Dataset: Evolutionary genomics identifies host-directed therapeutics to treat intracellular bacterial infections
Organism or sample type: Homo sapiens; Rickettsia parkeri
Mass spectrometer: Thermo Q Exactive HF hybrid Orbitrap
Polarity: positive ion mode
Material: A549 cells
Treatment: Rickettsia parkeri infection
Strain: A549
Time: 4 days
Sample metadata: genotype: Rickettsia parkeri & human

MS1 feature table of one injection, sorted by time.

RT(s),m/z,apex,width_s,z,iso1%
580,777.2664,4.5e5,3,3,91
580,453.7487,4.5e5,2,2,50
580,715.3430,4.4e5,2,2,107
580,204.1342,4.0e5,3,-,-
580,749.2814,2.8e5,3,-,-
580,777.7687,2.6e5,4,-,-
580,839.5536,2.3e5,3,-,-
581,216.1235,7.0e5,4,2,34
581,320.1085,5.0e5,3,-,-
581,404.4436,3.6e5,4,-,-
581,464.1925,2.9e5,2,-,-
581,74.0964,1.3e6,5,-,-
581,484.7546,9.8e5,2,2,41
581,133.0971,9.6e5,2,-,-
581,219.1338,5.0e5,2,-,-
581,184.0262,4.4e5,3,-,-
581,222.6555,4.2e5,3,-,-
581,590.8249,3.3e5,3,2,55
581,394.2192,2.7e5,2,-,-
581,270.6607,2.5e5,3,-,-
581,276.1665,2.5e6,3,1,12
581,243.1087,1.2e6,3,-,-
581,630.1276,1.1e6,3,-,-
581,629.9273,8.8e5,4,1,19
581,630.3278,8.2e5,3,-,-
581,277.1525,4.5e5,3,-,-
581,260.1680,3.6e5,3,2,21
581,845.7645,3.1e5,3,2,52
582,321.2207,1.1e6,3,2,28
582,629.7266,5.9e5,3,1,61
582,345.1055,1.9e6,3,1,13
582,787.4074,5.6e5,4,-,-
582,525.1068,4.6e5,3,3,87
582,787.1577,4.2e5,3,2,100
582,395.1090,3.0e5,5,-,-
582,612.0153,2.3e5,2,-,-
583,95.0491,9.7e5,35,-,-
583,304.1865,6.8e5,3,1,15
583,630.5276,5.9e5,3,-,-
583,359.1922,4.0e5,3,1,24
583,250.0933,3.4e5,4,-,-
583,524.9401,3.3e5,3,3,140
583,214.0700,2.5e5,3,-,-
583,298.0967,2.5e5,5,-,-
583,214.1455,2.5e5,19,-,-
583,314.6684,2.3e5,2,-,-
583,248.6656,1.3e6,4,2,21
583,248.0876,6.5e5,3,-,-
583,401.2363,4.9e5,3,3,65
583,374.1292,4.1e5,3,-,-
583,213.0463,3.2e5,8,-,-
583,572.3224,2.8e5,4,3,95
583,292.1025,2.4e5,3,-,-
584,321.7059,5.0e5,3,2,39
584,651.2450,4.9e5,3,1,30
584,288.6785,4.3e5,4,-,-
584,734.9856,4.2e5,2,-,-
584,454.1554,4.0e5,3,-,-
584,446.2355,4.0e5,3,-,-
584,370.7296,3.7e5,3,2,44
584,643.4890,3.1e5,4,-,-
584,735.2726,2.8e5,4,-,-
584,634.2182,2.7e5,3,-,-
584,627.1240,2.2e5,3,-,-
584,184.0290,4.7e5,3,-,-
584,77.0390,4.4e5,6,-,-
584,735.1285,3.1e5,2,-,-
584,213.0981,8.4e5,3,-,-
584,496.3240,2.7e5,4,-,-
585,406.2482,1.6e6,3,2,39
585,284.1351,1.4e6,3,1,11
585,271.1035,1.2e6,3,-,-
585,875.6938,5.7e5,2,-,-
585,875.4429,5.4e5,2,2,80
585,624.5215,3.8e5,2,-,-
585,531.2990,3.6e5,3,2,76
585,624.3208,3.0e5,2,-,-
585,839.1251,2.5e5,3,-,-
585,345.0781,2.4e5,11,-,-
585,332.5616,1.7e6,2,2,30
585,184.0656,1.5e6,6,-,-
585,432.2199,1.2e6,3,1,18
585,74.0964,1.2e6,2,-,-
585,73.7892,1.1e6,3,-,-
585,270.1194,6.7e5,6,-,-
585,442.7631,6.5e5,3,2,64
585,762.0933,6.2e5,3,1,27
585,73.7905,5.4e5,3,-,-
585,747.0586,5.3e5,3,3,115
585,166.0261,4.7e5,3,-,-
585,647.3726,4.3e5,2,2,78
585,184.0884,4.1e5,5,-,-
585,166.0305,2.8e5,3,-,-
585,686.0981,2.8e5,4,1,41
585,347.1924,2.6e5,4,-,-
585,875.1935,2.6e5,2,-,-
585,375.1985,2.6e5,5,-,-
585,208.6526,2.5e5,5,-,-
586,93.0738,1.2e6,9,-,-
586,393.1613,6.2e5,3,-,-
586,676.1420,4.5e5,3,-,-
586,349.7314,4.4e5,3,2,41
586,136.0618,2.3e6,5,1,5
586,184.0857,6.9e5,9,1,20
586,303.1773,5.8e5,3,-,-
586,184.0261,5.7e5,6,-,-
586,184.9855,5.1e5,9,-,-
586,627.1741,2.7e5,3,-,-
587,214.0737,3.3e5,5,-,-
587,675.7408,2.9e5,3,-,-
587,673.5395,1.8e6,3,-,-
587,285.1191,1.5e6,3,-,-
587,672.9383,1.4e6,3,1,46
587,74.0964,1.3e6,16,-,-
587,305.1817,1.3e6,2,1,14
587,514.6062,6.0e5,3,3,93
587,179.0483,4.0e5,11,-,-
587,184.0919,2.6e5,14,-,-
587,756.0679,2.2e5,3,-,-
587,673.3391,2.7e6,3,-,-
587,243.1087,1.2e6,3,-,-
587,673.7398,9.4e5,3,-,-
587,251.1665,3.4e5,3,2,33
587,222.6555,3.2e5,3,-,-
587,437.9262,2.3e5,2,-,-
587,163.1077,2.3e5,2,-,-
588,277.1394,9.0e5,3,-,-
588,214.0306,2.8e5,6,-,-
588,756.4033,4.1e5,3,3,78
588,214.1052,2.8e5,11,-,-
589,225.0158,1.8e6,4,1,7
589,401.0606,1.1e6,3,1,10
589,418.2609,8.3e5,4,2,42
589,444.1029,4.9e5,4,-,-
589,415.2605,3.7e5,3,2,40
589,521.0667,3.3e5,3,-,-
589,262.1509,1.8e6,4,1,12
589,278.6943,1.5e6,3,2,31
589,243.0263,1.3e6,4,1,9
589,127.0389,1.1e6,4,1,9
589,283.0188,7.0e5,3,-,-
589,207.0052,4.0e5,4,-,-
589,307.7028,3.9e5,3,2,45
589,462.2647,3.1e5,2,3,85
589,666.1314,3.0e5,2,-,-
589,692.8929,2.8e5,3,2,59
589,289.1617,1.5e6,3,1,8
589,715.8598,1.1e6,3,2,71
589,275.1711,1.0e6,3,1,16
589,780.9933,2.5e5,7,-,-
589,458.9014,2.3e5,3,-,-
589,214.0704,2.2e5,7,-,-
590,214.1015,6.0e5,7,-,-
590,77.0390,5.2e5,4,-,-
590,488.2827,2.8e5,2,-,-
590,357.0557,2.2e5,2,-,-
590,310.0085,7.1e5,4,-,-
591,93.0738,1.4e6,13,-,-
591,489.1145,9.9e5,2,1,21
591,135.1015,7.5e5,39,-,-
591,474.9200,2.4e5,3,3,66
591,106.0863,1.2e6,37,-,-
591,373.5439,1.1e6,3,3,45
591,206.1267,9.8e5,3,2,18
591,309.1823,6.3e5,3,3,50
591,411.2460,3.6e5,4,1,33
591,399.2405,2.7e5,2,-,-
591,351.6656,2.7e5,3,-,-
591,582.0608,2.7e5,2,-,-
591,198.1764,2.3e5,90,-,-
592,118.0862,1.7e6,7,-,-
592,262.1397,1.3e6,8,-,-
592,122.0811,7.7e5,27,-,-
592,463.2697,5.8e5,3,2,56
592,361.1827,3.5e5,3,-,-
592,245.0565,3.2e5,2,-,-
592,88.0216,2.8e5,2,-,-
592,140.9951,2.8e5,18,-,-
592,184.1200,2.7e5,8,-,-
592,704.3670,2.7e5,3,-,-
592,427.7515,2.3e5,2,-,-
592,405.1978,2.2e5,3,-,-
592,290.1457,2.4e6,3,1,8
592,261.1556,1.0e6,3,1,10
592,283.1637,8.7e5,3,2,30
592,532.1872,5.7e5,2,-,-
592,356.0756,4.7e5,2,-,-
592,510.7243,3.8e5,8,-,-
592,285.5032,2.7e5,2,-,-
592,191.1027,2.6e5,2,-,-
592,333.1768,2.6e5,4,-,-
592,562.0944,2.5e5,2,-,-
592,249.0633,2.4e5,5,-,-
592,271.1036,2.1e6,3,1,9
592,392.5510,1.1e6,3,3,48
592,324.0590,8.2e5,4,-,-
592,510.5238,4.3e5,3,-,-
592,708.2556,3.8e5,3,-,-
592,510.3233,3.6e5,6,-,-
592,725.2820,3.0e5,3,-,-
